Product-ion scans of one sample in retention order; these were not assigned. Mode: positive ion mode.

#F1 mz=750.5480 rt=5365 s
184.0796 62
361.3925 10
364.3035 48
387.3069 10
390.3360 87
392.3315 12
565.8058 14
643.9282 9
663.6686 15
668.8479 10
670.6882 10
678.7527 19
687.4924 12
689.7350 30
690.4183 64
691.9785 86
692.8655 34
705.5963 21
707.6648 51
714.4235 12
715.6740 10
720.3239 14
728.6647 13
729.4207 14
731.9486 41
732.6429 100
733.3746 37
736.9529 10

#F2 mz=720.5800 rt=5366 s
184.0036 100
463.2958 3
482.3540 3
515.5006 2
519.4064 2
533.6644 2
535.3491 3
561.3373 2
579.7495 5
580.4423 6
594.4777 5
602.4989 2
605.6376 2
614.2267 3
616.4906 3
627.6802 2
631.3812 2
635.2268 7
659.4128 3
660.3512 10
684.5531 6
685.5774 4
702.4924 24
703.4919 14
705.0631 2
711.0873 3
712.1683 4

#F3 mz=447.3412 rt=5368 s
141.0493 48
149.0144 3
167.0543 2
265.2879 4
289.0787 100
307.2559 22
321.2183 3
331.3056 3
335.0444 3
370.2066 3
387.2252 19
389.2952 13
390.1924 2
403.2686 4
404.1813 3
411.0301 3
413.7497 2
415.0420 4
419.2123 4
429.3628 33
430.3257 9
431.1538 3
438.5156 4

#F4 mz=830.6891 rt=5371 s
183.9709 100
574.9057 4
689.7833 4
770.6134 3
771.5891 7
787.6660 2
812.5002 6
813.5872 5

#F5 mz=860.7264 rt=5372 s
184.0625 100
185.1187 24
483.1532 5
564.0324 5
570.7888 5
575.2684 5
581.7079 5
595.5655 7
598.6367 4
603.4780 6
623.9471 7
627.9833 5
672.8030 5
675.5854 8
727.8690 5
773.3190 17
775.6438 7
783.5813 10
788.9335 6
800.6353 11
801.8829 9
803.0505 12
816.2113 10
828.5742 7
842.1649 13
842.8451 26
843.6581 18
851.3101 17

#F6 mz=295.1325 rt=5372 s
95.0846 62
97.1003 26
109.0997 86
111.1149 25
116.9667 34
121.0990 34
123.0783 53
123.1147 42
137.1053 37
137.1308 27
137.9980 100
149.1300 32
161.9979 33
178.9724 30
179.0235 69
180.9128 26
193.0277 33
207.0973 74
207.9712 42
208.9807 42
222.9752 28
224.9751 62
237.0523 25
237.1063 28
251.0034 30
251.9843 40
277.1588 29
277.1919 61

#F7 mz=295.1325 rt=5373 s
97.0990 3
111.0430 5
137.0050 5
157.1613 4
159.0965 3
177.1122 4
179.0359 9
189.1689 4
195.1376 4
201.0966 3
203.2330 4
207.0840 5
209.0041 4
211.1873 4
213.2238 4
220.9999 5
235.1126 25
237.0860 22
239.1316 6
249.1024 10
250.1263 4
253.1228 6
259.2068 12
263.2525 4
267.2474 11
276.2513 3
277.2030 100
278.1823 12

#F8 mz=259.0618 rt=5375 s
83.0070 5
121.0772 8
129.0949 10
137.1257 8
140.1377 5
148.9440 4
152.0146 4
157.0207 12
159.0896 6
168.9998 4
174.0747 4
175.1523 6
185.1973 11
189.0759 7
197.0948 4
198.0895 6
199.1060 30
200.0858 6
201.1568 17
213.1993 10
215.0813 9
216.1997 16
217.0984 25
227.2664 7
230.2194 4
240.1648 13
241.1355 100
242.1785 29

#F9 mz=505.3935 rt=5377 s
253.2333 6
311.3282 5
347.1023 5
401.3218 5
405.0583 7
417.3045 5
419.8988 3
421.1554 9
425.2673 6
428.2747 6
429.4485 5
442.0939 7
445.1403 56
446.1253 15
447.2075 30
448.0041 14
453.5188 4
459.4150 6
460.1148 4
461.3327 5
462.3055 4
469.3217 14
470.1555 10
487.4479 100
488.3250 33
489.0098 5
496.6985 40
497.3565 4

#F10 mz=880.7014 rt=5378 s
124.9975 2
146.9796 50
184.0705 100
675.6541 28
697.6353 18
821.6255 57
880.7090 6

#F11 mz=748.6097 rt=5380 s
183.9854 100
185.0121 7
186.0646 3
248.2602 2
364.2427 21
385.3760 6
500.4938 2
549.4507 7
563.7332 7
574.4370 2
605.5390 2
607.5646 9
663.0757 7
664.3103 2
685.1880 3
686.5402 3
688.2317 17
689.3489 7
690.4993 8
691.3478 3
704.3945 2
705.4917 7
711.9225 6
712.8914 4
713.5669 6
729.8516 8
730.6685 19
731.5631 9

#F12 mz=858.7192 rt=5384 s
183.9461 100
773.2035 2
798.5955 2
839.9321 3
840.8457 5
841.4602 3

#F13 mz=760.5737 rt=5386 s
183.9774 100
504.4130 2
505.2922 5
547.3583 9
619.6438 3
699.8827 4
700.5789 5
701.6387 5
702.6473 5
742.4050 8
743.4584 8

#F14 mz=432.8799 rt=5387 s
208.9862 7
210.9275 10
319.0119 13
320.8986 100
321.8311 3
322.9099 75
375.1330 2
390.3213 2
414.3265 5
415.2814 15
416.2709 3

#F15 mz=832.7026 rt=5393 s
184.0117 100
185.0409 3
355.1330 4
425.5099 2
545.2738 2
576.4478 3
580.6660 2
663.1819 3
664.6970 4
679.8916 4
706.5730 3
720.8164 3
744.5726 2
745.3347 4
747.2677 3
772.6979 6
773.6337 6
774.2627 2
787.5107 2
790.9694 2
814.5046 13
815.6416 7
824.3439 4

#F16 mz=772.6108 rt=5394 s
184.1177 100
399.6815 4
412.3181 3
504.5173 6
505.4332 4
508.5024 6
524.4755 5
546.6188 3
565.6630 5
578.4089 3
631.7003 11
658.4377 5
668.6849 5
687.4001 4
701.0192 4
711.4038 8
712.5789 16
713.7944 28
714.8207 7
726.4500 6
727.3519 6
728.8301 3
729.5883 26
730.6799 7
741.3510 5
746.5857 5
754.7985 30
755.7209 9

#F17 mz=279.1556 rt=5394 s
95.0842 35
107.0845 15
109.0998 24
116.9668 13
121.0994 19
123.0786 12
123.0895 10
123.1151 9
135.1146 17
137.0943 12
147.1136 10
149.0211 73
159.1139 10
201.0430 100
202.0463 10
205.9696 40
206.9709 39
207.9726 46
218.9042 13
219.0525 53
222.9731 30
223.9756 9
224.9748 13
233.1120 11
235.9978 17
236.9988 27
261.1605 11
261.1968 11

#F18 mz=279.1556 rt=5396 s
139.1609 2
144.9756 3
148.9866 13
151.1493 6
166.9604 8
175.1044 2
181.0482 3
193.0482 4
197.0729 3
201.1073 8
203.1010 8
205.0890 49
209.2147 4
219.0760 18
223.1680 3
233.1845 8
235.1374 5
237.2874 7
243.1422 16
251.2676 5
261.2311 100
262.0362 13

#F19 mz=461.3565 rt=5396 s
95.0847 9
97.0999 9
100.8843 4
102.9158 5
106.1042 4
106.8515 4
109.1001 7
111.1142 6
119.0838 6
123.0767 5
137.9983 20
144.9166 5
149.0211 44
156.1788 4
161.9968 6
179.0244 28
222.9728 100
223.9750 42
224.9752 14
235.2018 5
255.1184 5
259.8947 5
262.8910 5
403.2281 11
459.1829 23

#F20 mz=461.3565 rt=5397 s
141.0516 7
195.1130 4
269.1013 5
289.2021 6
303.1380 13
329.2757 5
340.1743 4
349.2560 6
373.3549 5
376.3737 10
381.7191 4
387.2628 6
399.1318 8
400.9728 30
402.3049 5
403.3301 36
405.3671 7
415.4945 4
416.4771 4
417.2195 11
419.1974 5
429.2350 6
439.3914 6
443.3698 50
444.3470 17
452.4411 8
459.1902 7
461.3537 100

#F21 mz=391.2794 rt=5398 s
148.9574 74
167.0579 13
261.0676 18
279.0965 100
331.0309 5
347.3451 3
373.2076 12
374.2331 4

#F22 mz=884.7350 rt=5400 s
184.0282 100
185.0354 4
308.0334 3
492.5905 2
508.4334 3
599.7122 2
600.6944 7
601.6870 6
605.7273 2
616.5253 2
628.5243 4
644.8939 2
698.2863 2
699.4082 3
701.7577 2
703.1935 3
797.4005 4
799.2085 4
823.9380 3
824.5676 11
825.9004 8
826.9761 4
840.3567 5
841.6252 2
854.7574 3
866.7843 23
867.5592 5
875.5908 4

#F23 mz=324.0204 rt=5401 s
235.1511 2
239.1470 2
261.2075 2
263.9635 100
264.9519 52
266.0482 7
268.1044 3
277.2575 2
280.0641 2
281.2918 3
282.2429 5
292.2681 3
294.1633 2
306.2393 17
307.1536 3

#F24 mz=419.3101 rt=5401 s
108.0129 4
123.0712 4
123.0777 4
135.0786 29
149.0210 100
149.9919 4
195.0296 7
205.9659 6
207.9627 8
221.8554 5
227.0923 5
264.9782 6
275.9668 7
318.9643 15
359.0423 6
360.8343 78
361.1664 9
401.2332 8

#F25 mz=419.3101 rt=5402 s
127.1490 39
135.0547 3
148.9963 11
195.0598 3
251.1145 3
261.1025 4
275.0651 100
281.2303 2
287.1610 3
289.1460 5
293.1584 39
297.2365 2
316.9940 2
318.0686 2
334.1501 3
337.2024 2
345.7326 2
359.1124 23
360.0249 7
361.1082 5
363.1822 4
375.1278 2
377.2647 2
378.2138 4
383.2411 4
387.2222 2
401.2675 33
402.2447 16

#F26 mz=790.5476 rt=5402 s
124.9978 3
128.1048 9
133.0838 6
146.9786 4
184.0704 100
185.0737 14
186.0736 4
205.9571 2
206.9617 3
312.2201 2
340.3232 2
382.8369 2
394.8032 2
426.0028 2
458.1049 2
516.5296 2
534.5906 4
536.2368 3
673.9380 2

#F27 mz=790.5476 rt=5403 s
183.9398 56
353.2117 16
541.4618 13
552.4996 14
553.3076 14
560.3770 17
570.5520 15
572.7328 16
591.4695 100
592.3497 19
605.6242 26
616.5460 16
624.4490 20
649.0300 15
649.6959 44
656.6284 19
669.7502 21
708.3787 22
727.4901 13
730.5306 13
731.5900 56
747.7030 40
755.7349 21
758.4796 42
760.8479 18
772.6329 37
773.6405 51
781.9005 24

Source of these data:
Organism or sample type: Homo sapiens
Mass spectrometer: LTQ Orbitrap Velos
Material: cultured lung cells, lipid extract
Method: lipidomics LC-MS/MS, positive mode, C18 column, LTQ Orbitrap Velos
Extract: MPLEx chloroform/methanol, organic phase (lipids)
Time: 36 h
Treatment: pandemic H1N1 influenza virus (Cal04)
Strain: Calu-3
Project: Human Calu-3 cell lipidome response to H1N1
